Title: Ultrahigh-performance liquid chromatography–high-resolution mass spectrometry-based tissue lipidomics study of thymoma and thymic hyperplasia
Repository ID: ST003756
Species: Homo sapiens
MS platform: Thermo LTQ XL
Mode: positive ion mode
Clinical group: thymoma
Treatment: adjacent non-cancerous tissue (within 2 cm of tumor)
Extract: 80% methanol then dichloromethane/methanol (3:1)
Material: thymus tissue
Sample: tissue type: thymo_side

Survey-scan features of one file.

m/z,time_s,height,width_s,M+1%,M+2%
618.511,332,3.0e3,16,-,-
116.081,334,8.1e3,11,-,-
166.086,335,4.5e3,31,-,-
660.639,335,3.4e3,35,-,-
428.385,335,2.9e3,18,-,-
199.974,336,6.4e3,6,-,-
175.163,336,5.1e3,19,-,-
236.114,336,4.7e3,9,-,-
738.505,337,6.0e3,8,48,-
128.070,337,2.9e3,9,-,-
878.574,338,7.6e3,8,39,-
432.236,338,3.9e3,19,-,-
540.157,338,3.4e3,7,-,-
429.415,339,1.1e4,19,-,-
429.395,339,7.0e3,10,-,-
194.118,339,6.3e3,12,-,-
385.342,339,5.1e3,23,-,-
719.568,339,5.0e3,9,57,-
213.005,339,3.9e3,35,-,-
199.967,340,5.9e3,5,-,-
138.091,340,5.8e3,10,-,-
117.146,340,2.9e3,21,-,-
384.337,341,1.2e4,31,-,-
181.102,341,3.1e3,35,-,-
102.128,342,1.0e4,22,-,-
429.363,342,3.8e3,31,-,-
631.494,344,6.2e3,9,36,-
586.437,345,7.2e3,6,32,-
772.527,345,5.9e3,8,-,-
165.091,345,5.2e3,7,-,-
773.529,345,4.7e3,9,-,-
494.492,345,4.3e3,6,-,-
429.435,345,4.2e3,10,-,-
463.377,346,1.2e4,9,24,-
198.100,346,9.9e3,7,-,-
505.423,346,7.3e3,8,25,-
501.332,346,3.6e3,11,-,-
362.151,346,3.3e3,14,-,-
452.361,347,1.4e4,10,23,-
822.598,347,9.1e3,11,49,-
485.359,347,6.0e3,12,-,-
468.335,347,5.4e3,7,50,-
338.322,347,4.3e3,28,-,-
740.521,348,1.2e4,10,41,-
199.970,348,6.9e3,28,-,-
385.362,348,3.9e3,43,-,-
536.176,348,3.8e3,15,-,-
145.017,348,3.2e3,8,-,-
334.112,348,3.1e3,9,-,-
744.551,349,1.1e4,11,50,-
790.572,349,3.1e3,8,-,-
430.361,349,3.1e3,18,-,-
430.397,350,6.3e3,7,-,-
489.428,350,4.9e3,14,-,-
385.343,350,4.3e3,8,-,-
544.455,350,3.7e3,9,-,-
492.549,351,1.1e4,31,38,-
133.105,351,2.9e3,36,-,-
480.549,352,2.3e4,9,-,-
809.570,352,3.1e3,8,-,-
764.558,353,5.1e3,13,56,-
848.613,354,3.7e3,16,62,-
429.530,355,3.7e3,16,-,-
554.477,355,3.7e3,9,-,-
118.122,355,3.1e3,69,-,-
384.384,356,3.1e3,28,-,-
388.253,357,3.4e3,9,-,-
858.598,358,6.3e3,26,61,-
429.391,358,5.9e3,24,-,-
431.391,358,4.2e3,6,-,-
770.568,358,3.8e3,30,49,-
161.107,359,3.2e3,5,-,-
792.588,360,5.0e3,11,-,-
199.973,360,4.4e3,6,-,-
256.176,360,2.9e3,8,-,-
457.436,361,2.3e4,88,-,-
485.466,361,9.1e3,67,-,-
492.476,361,3.7e3,9,-,-
495.568,361,3.1e3,21,-,-
526.394,361,3.0e3,11,-,-
199.970,362,6.0e3,8,-,-
429.424,363,4.5e3,9,-,-
384.308,363,2.9e3,26,-,-
808.598,365,6.6e3,10,-,-
199.968,365,5.7e3,4,-,-
338.335,365,4.7e3,13,-,-
703.519,365,4.7e3,9,-,-
198.099,366,8.6e3,7,-,-
138.091,366,4.3e3,14,-,-
124.039,366,2.9e3,67,-,-
773.537,367,5.0e3,12,67,-
338.327,367,4.6e3,15,-,-
858.612,367,3.9e3,7,-,-
704.604,368,4.6e3,9,-,-
371.264,368,4.5e3,11,-,-
480.549,369,3.5e4,9,20,-
766.583,369,6.5e3,7,-,-
725.554,369,6.3e3,10,34,-
704.548,369,3.3e3,10,-,-
862.623,370,5.0e3,11,43,-
344.228,370,2.9e3,37,-,-
740.557,371,6.5e3,11,-,-
338.319,371,3.5e3,32,-,-
339.337,371,3.2e3,14,-,-
748.526,372,1.0e4,22,53,-
766.573,372,7.4e3,22,46,-
518.492,372,5.7e3,8,-,-
130.122,372,3.3e3,13,-,-
178.159,372,3.1e3,74,-,-
846.558,372,3.1e3,9,-,-
117.146,372,3.0e3,15,-,-
581.560,374,9.4e3,8,32,-
384.337,375,1.5e4,18,-,-
146.117,375,3.2e3,44,-,-
430.398,375,3.0e3,25,-,-
722.511,376,1.2e4,10,-,-
384.371,376,5.6e3,33,-,-
429.434,377,3.8e3,34,-,-
128.070,377,3.4e3,48,-,-
429.426,378,3.8e3,13,-,-
790.536,379,3.4e4,10,53,14
782.522,379,1.1e4,7,38,-
198.102,379,9.7e3,20,-,-
729.589,379,8.3e3,12,58,-
723.514,379,6.0e3,12,-,-
102.130,379,5.5e3,19,-,-
782.660,379,3.8e3,13,-,-
782.458,379,3.3e3,7,-,-
783.540,380,8.8e3,8,34,-
239.147,380,4.3e3,57,-,-
898.537,380,3.0e3,11,78,-
429.415,382,1.1e4,22,-,-
804.549,382,1.0e4,12,51,-
429.396,382,7.8e3,11,-,-
410.761,382,6.2e3,12,41,-
195.645,382,5.8e3,11,-,-
384.378,382,3.0e3,14,-,-
199.968,383,7.1e3,5,-,-
429.376,384,1.0e4,13,-,-
338.328,384,6.5e3,8,-,-
172.153,384,6.2e3,14,-,-
385.342,384,5.5e3,33,-,-
782.651,384,3.9e3,7,-,-
735.562,385,3.7e3,13,-,-
526.395,385,2.9e3,10,-,-
832.597,387,4.3e3,12,-,-
537.169,387,4.0e3,9,-,-
174.055,387,3.5e3,39,-,-
172.097,387,2.9e3,10,-,-
384.336,388,1.8e4,32,-,-
429.393,388,1.0e4,40,-,-
783.553,388,7.4e3,5,-,-
199.970,388,7.3e3,29,-,-
809.617,388,4.2e3,8,-,-
432.387,388,3.0e3,5,-,-
618.512,388,3.0e3,10,-,-
830.565,389,3.7e3,14,-,-
344.228,389,3.6e3,10,-,-
180.081,389,3.6e3,76,-,-
428.391,389,3.3e3,17,-,-
384.316,389,3.1e3,14,-,-
782.506,390,3.8e3,6,-,-
113.071,390,3.7e3,48,-,-
151.097,390,2.9e3,10,-,-
790.572,391,2.5e4,10,-,-
198.103,391,8.8e3,8,-,-
384.373,391,5.0e3,33,-,-
115.086,391,3.4e3,13,-,-
212.149,392,3.6e3,25,-,-
286.238,392,3.1e3,22,-,-
300.202,392,2.9e3,11,-,-
384.330,393,1.0e4,8,-,-
782.537,393,5.3e3,13,-,-
808.551,393,4.0e3,4,-,-
791.576,394,1.1e4,12,-,-
338.335,394,5.2e3,13,-,-
606.509,394,3.1e3,8,-,-
231.116,395,6.1e3,54,-,-
429.396,396,1.0e4,7,-,-
816.590,396,3.0e3,14,-,-
429.393,397,8.5e3,18,-,-
759.672,397,3.2e3,10,-,-
209.097,397,2.9e3,43,-,-
758.442,398,8.7e3,9,52,-
875.539,398,4.1e3,10,-,-
314.269,398,3.1e3,22,-,-
778.043,398,3.1e3,7,-,-
780.550,399,2.8e4,10,38,-
724.527,399,7.4e3,15,39,-
399.263,399,6.9e3,7,-,-
698.510,399,6.0e3,11,-,-
283.019,399,5.7e3,27,-,-
796.523,399,5.4e3,12,47,-
790.670,399,5.1e3,14,-,-
166.086,399,5.0e3,19,-,-
799.877,399,4.9e3,67,-,-
758.320,399,4.4e3,6,67,-
205.086,399,4.1e3,13,-,-
769.557,399,3.5e3,8,113,-
759.552,400,2.2e4,11,-,-
